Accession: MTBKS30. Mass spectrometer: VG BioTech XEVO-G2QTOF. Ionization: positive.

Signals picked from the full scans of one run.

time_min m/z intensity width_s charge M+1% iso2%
2.75 288.016 3.9e2 1 - - -
2.75 449.042 3.0e2 1 - - -
2.76 515.111 3.0e2 1 - - -
2.76 692.218 2.9e2 1 - - -
2.76 169.976 3.5e2 1 - - -
2.76 408.010 3.0e2 1 - - -
2.77 182.986 3.2e2 3 - - -
2.78 393.058 5.7e2 2 - - -
2.78 354.096 3.2e2 1 - - -
2.78 111.020 3.0e2 3 - - -
2.78 356.105 3.3e2 1 - - -
2.79 189.071 5.4e2 1 - - -
2.79 202.949 4.8e2 1 - - -
2.79 182.984 4.0e2 1 - - -
2.79 162.055 5.1e2 2 - - -
2.80 189.074 7.1e2 2 - - -
2.80 110.020 4.2e2 4 - - -
2.80 281.100 3.1e2 2 - - -
2.80 169.975 5.3e2 1 - - -
2.80 691.198 3.6e2 1 - - -
2.80 146.062 3.1e2 1 - - -
2.81 413.146 3.1e2 1 - - -
2.81 164.048 3.2e2 1 - - -
2.81 281.105 3.8e2 1 - - -
2.82 142.121 2.9e2 1 - - -
2.82 355.097 6.1e2 1 - - -
2.83 164.044 4.9e2 2 - - -
2.83 182.987 2.9e2 1 - - -
2.83 281.101 3.0e2 1 - - -
2.84 393.064 3.4e2 1 - - -
2.84 355.096 3.5e2 1 - - -
2.84 182.984 3.2e2 1 - - -
2.84 113.962 2.9e2 1 - - -
2.84 128.951 5.0e2 6 - - -
2.84 186.956 4.6e2 5 - - -
2.85 344.110 3.0e2 2 - - -
2.85 169.974 2.9e2 1 - - -
2.85 341.086 4.2e2 2 - - -
2.85 231.172 2.9e2 1 - - -
2.86 341.090 2.9e2 2 - - -
2.86 130.967 6.5e2 3 - - -
2.86 110.023 3.8e2 2 - - -
2.86 169.980 4.0e2 1 - - -
2.86 355.099 3.8e2 1 - - -
2.86 164.039 3.1e2 0 - - -
2.87 265.156 4.1e2 1 - - -
2.87 355.107 4.2e2 1 - - -
2.87 465.106 3.8e2 3 - - -
2.87 320.153 3.0e2 1 - - -
2.88 775.213 3.7e2 1 - - -
2.88 182.985 4.6e2 1 - - -
2.88 171.993 3.2e2 2 - - -
2.89 128.951 5.7e2 3 - - -
2.89 146.062 3.2e2 1 - - -
2.89 146.058 3.2e2 2 - - -
2.90 111.021 4.0e2 2 - - -
2.90 110.020 4.5e2 4 - - -
2.91 691.198 3.2e2 1 - - -
2.91 202.956 3.0e2 1 - - -
2.91 775.202 5.2e2 1 - - -
2.91 517.145 3.5e2 2 - - -
2.91 141.959 4.2e2 1 - - -
2.91 182.988 3.2e2 1 - - -
2.91 709.214 3.4e2 1 - - -
2.92 691.192 4.8e2 1 1 31 -
2.92 319.160 2.9e2 1 - - -
2.93 627.154 6.4e2 3 - - -
2.93 691.176 3.0e2 1 - - -
2.94 515.114 3.7e2 1 - - -
2.94 242.142 3.1e2 1 - - -
2.94 465.103 6.1e2 1 - - -
2.94 709.194 3.9e2 2 - - -
2.94 182.982 3.2e2 1 - - -
2.95 355.102 3.3e2 1 - - -
2.95 202.951 3.1e2 3 - - -
2.95 186.955 4.2e2 6 - - -
2.96 127.075 3.1e2 1 - - -
2.96 182.984 3.3e2 1 - - -
2.97 128.951 6.2e2 3 - - -
2.97 111.020 4.9e2 4 - - -
2.97 169.978 4.8e2 5 - - -
2.98 186.959 4.5e2 1 - - -
2.98 130.158 3.1e2 2 - - -
2.98 141.958 3.1e2 2 - - -
2.98 142.122 2.9e2 2 - - -
2.99 171.994 3.9e2 1 - - -
2.99 128.954 3.4e2 1 - - -
2.99 186.956 4.8e2 1 - - -
3.00 773.238 3.4e2 1 - - -
3.00 164.043 2.9e2 1 - - -
3.01 202.954 3.6e2 1 - - -
3.01 130.159 7.2e2 3 - - -
3.01 169.978 4.7e2 2 - - -
3.01 171.991 2.9e2 1 - - -
3.01 449.112 4.5e2 0 - - -
3.02 773.220 3.5e2 1 - - -
3.03 377.065 5.3e2 3 - - -
3.03 325.062 4.4e2 1 - - -
3.03 148.045 6.2e2 2 - - -
3.03 325.050 4.0e2 1 - - -
